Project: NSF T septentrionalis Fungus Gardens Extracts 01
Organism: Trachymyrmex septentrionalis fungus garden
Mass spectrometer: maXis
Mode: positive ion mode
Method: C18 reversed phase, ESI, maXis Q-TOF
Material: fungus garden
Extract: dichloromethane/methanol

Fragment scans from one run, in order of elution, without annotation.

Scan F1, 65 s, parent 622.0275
> 30 %: 622.031
5–30 %: 394.004	393.975	540.004	457.973	559.045	289.080	490.458	558.032	277.005	327.185	433.951	313.065	387.147	325.951	411.945	324.110	371.971	347.178	582.921	288.047	464.836

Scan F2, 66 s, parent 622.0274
> 30 %: 622.034
5–30 %: 558.019	343.103	540.012	406.476	480.072	501.064	309.087	464.973	597.813	352.876	407.495	397.985	540.094	415.018	468.883	457.971	356.894	277.112	351.951	370.962	414.364

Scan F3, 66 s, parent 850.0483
> 30 %: 808.012
5–30 %: 577.083	307.031	809.013	551.028	682.470	501.005	673.989	644.160	635.006	299.140	311.034	485.041	607.956	618.844	586.926	179.066	677.836	269.154	736.060	541.949	526.074

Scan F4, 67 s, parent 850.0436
> 30 %: 808.000
5–30 %: 808.996	578.560	835.022	467.850	584.103	679.355	311.146	465.048	286.147	574.026	301.028	341.156	670.979	580.051	548.979	681.098	716.158	811.671	474.493	676.967	749.167

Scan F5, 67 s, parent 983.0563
> 30 %: 922.001
5–30 %: 311.028	277.996	617.924	219.112	301.155	605.972	709.976	251.044	724.669	676.050	558.530	923.102	829.806	820.039	309.179	672.805	923.003	644.859	815.998	512.095	606.893

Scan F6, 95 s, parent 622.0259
> 30 %: 622.025
5–30 %: 540.007	304.041	447.505	270.979	353.026	337.093	372.939	413.997	465.179	342.049	459.016	452.954	409.106
≤ 5 %: 296.917	435.885	475.990	406.921	415.981	471.154	479.997	523.991

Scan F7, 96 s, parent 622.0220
> 30 %: 622.016
5–30 %: 540.009	281.022	376.095	291.195	382.950	187.139	340.999	389.006	337.096	453.943	471.669	400.987	371.104	444.889	360.054	233.017	542.014	558.033	277.080	353.952
≤ 5 %: 558.010

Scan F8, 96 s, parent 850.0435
> 30 %: 807.987
5–30 %: 300.091	608.533	513.410	808.988	419.944	615.849	619.581	534.698	286.140	560.513	679.912	491.047	444.905	739.201	581.192	635.951	742.990	338.125	650.754	795.024	374.902

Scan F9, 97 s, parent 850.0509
> 30 %: 807.996	808.997
5–30 %: 603.469	415.010	719.042	618.114	678.891	652.020	239.987	709.918	808.096	557.349	610.984	491.876	275.056	731.011	787.181	586.929	620.060	652.582	480.072	565.044

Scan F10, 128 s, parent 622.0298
> 30 %: 622.031
5–30 %: 539.999	341.116	340.181	455.995	453.047	262.092	475.989	565.529	553.927	421.065	422.892	582.000	436.450	499.776	306.138	409.092	498.488	558.000	278.065	415.979	559.024

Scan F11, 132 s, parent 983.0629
> 30 %: 922.006
5–30 %: 923.014	759.901	267.113	546.067	701.087	332.072	553.977	720.058	590.512	731.506	362.978	241.136	601.439	552.142	792.950	708.044	778.980	325.161	965.141	922.096	663.931

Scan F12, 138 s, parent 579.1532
> 30 %: 301.072
5–30 %: 381.072	410.124	269.045	576.217	456.232	300.100	405.028	254.138	433.108	375.053	353.157	559.102	393.939	234.023	358.060	169.010	302.184	225.033	300.151	338.104	416.069

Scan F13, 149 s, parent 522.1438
> 30 %: 301.073	244.058
5–30 %: 319.005	411.080	300.070	180.061	271.083	231.035	206.151	294.101	389.029	190.056	241.043	299.147	433.159	340.968	399.097	204.064	321.131	381.212	372.163	203.115

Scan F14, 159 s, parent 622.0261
> 30 %: 622.030
5–30 %: 585.231	328.116	286.171	461.009	373.129	370.082	543.369	539.991	364.182	393.967	343.175	539.070	309.129	219.135	237.108	375.067	205.044	339.176	388.120	342.182	313.085

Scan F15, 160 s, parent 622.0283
> 30 %: 622.023
5–30 %: 323.158	450.059	208.075	343.187	253.067	409.088	393.078	339.993	226.071	363.689	387.066	477.989	565.166	356.140	585.384	477.146	321.139	544.097	363.115	259.068	317.161

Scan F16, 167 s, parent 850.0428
> 30 %: 808.000
5–30 %: 641.246	273.067	387.059	808.990	300.098	609.053	352.158	370.110	505.168	466.117	537.133	507.130	627.179	668.643	777.174	478.139	294.053	600.546	289.095	503.018	430.120

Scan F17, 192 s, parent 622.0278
> 30 %: 622.029
5–30 %: 477.978	309.153	365.155	191.052	425.183	540.007	236.166	573.190	291.946	530.254	583.189	351.959	305.161	499.216	325.167	460.155	558.023	605.252	281.076	555.029	293.162

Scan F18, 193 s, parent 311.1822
> 30 %: 311.180
5–30 %: 181.053	233.080	191.100	187.077	248.117	250.147	291.149	218.870	196.139	300.185	293.166	246.113	194.111	269.157	309.100	259.254	301.051	262.004	275.138	266.078	216.050

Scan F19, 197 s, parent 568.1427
> 30 %: 568.139	374.079	281.144
5–30 %: 243.062	169.088	485.283	507.241	305.122	310.178	496.301	531.174	231.121	524.243	244.085	286.194	239.065	325.936	279.109	209.067	374.235	457.149	553.295

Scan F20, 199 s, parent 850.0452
> 30 %: 808.001
5–30 %: 808.165	251.070	307.091	832.332	549.168	648.509	693.128	403.123	703.178	494.126	702.579	563.634	309.056	511.184	668.610	250.150	351.231	427.132	430.273	585.102	441.105

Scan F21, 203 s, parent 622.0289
> 30 %: 622.028
5–30 %: 558.011	221.108	400.161	482.082	440.205	521.020	385.094	500.231	533.596	283.154	540.007	477.989	274.943	422.099	435.093	396.146	355.095	390.657	472.229	181.052	348.041

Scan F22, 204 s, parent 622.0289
> 30 %: 622.031
5–30 %: 540.002	561.188	467.187	219.103	411.474	558.024	235.108	337.163	415.971	602.014	218.013	233.047	309.125	422.192	453.166	368.169	434.997	383.160	547.554	183.118	369.063

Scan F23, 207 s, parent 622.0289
> 30 %: 622.031
5–30 %: 333.126	326.182	307.148	457.495	397.142	496.159	534.099	593.273	314.193	395.084	207.096	383.068	448.118	208.102	511.087	195.104	620.262	481.661	522.602	241.135	218.087

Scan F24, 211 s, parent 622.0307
> 30 %: 622.033
5–30 %: 540.017	399.138	353.105	183.062	477.994	256.110	306.107	177.091	241.046	363.173	472.118	351.211	494.130	348.991	322.132	466.115	466.231	587.244	515.096	173.130	406.009

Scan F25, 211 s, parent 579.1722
> 30 %: 271.060
5–30 %: 272.069	261.115	287.128	341.181	201.120	399.059	333.139	417.135	432.137	205.072	302.063	469.057	337.170	402.062	475.072	391.238	461.212	343.187	268.056	262.987	440.112

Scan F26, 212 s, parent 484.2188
> 30 %: 484.214
5–30 %: 320.176	424.198	449.146	229.193	444.069	207.126	228.132	210.123	253.098	303.156	380.208	350.088	362.265	371.218	377.131	192.023	301.151	267.093	229.149	322.130	238.164

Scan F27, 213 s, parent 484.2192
> 30 %: 484.220
5–30 %: 424.189	380.207	438.212	230.099	275.133	354.191	245.076	385.131	168.079	389.233	481.246	234.091	250.150	451.264	168.102	308.107	467.233	223.215	320.193	413.187	277.087

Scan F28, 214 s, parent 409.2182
> 30 %: 407.201	390.190	327.205	391.199	344.037
5–30 %: 215.110	241.006	266.106	191.077	223.096	228.134	365.191	302.126	336.121	407.160	320.209	246.107	217.010	326.040	237.163	201.117	339.015

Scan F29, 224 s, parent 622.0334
> 30 %: 622.032
5–30 %: 413.683	309.168	478.687	313.100	261.145	336.144	540.008	382.060	619.286	377.105	478.164	557.200	495.188	409.207	579.295	302.147	605.381	519.048	371.138	181.091	582.293

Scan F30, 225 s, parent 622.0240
> 30 %: 622.033
5–30 %: 540.008	247.111	596.270	267.072	444.241	483.138	287.136	290.923	361.023	542.320	580.232	401.257	193.116	329.104	477.997	189.124	237.112	320.097	457.219	447.201	317.061
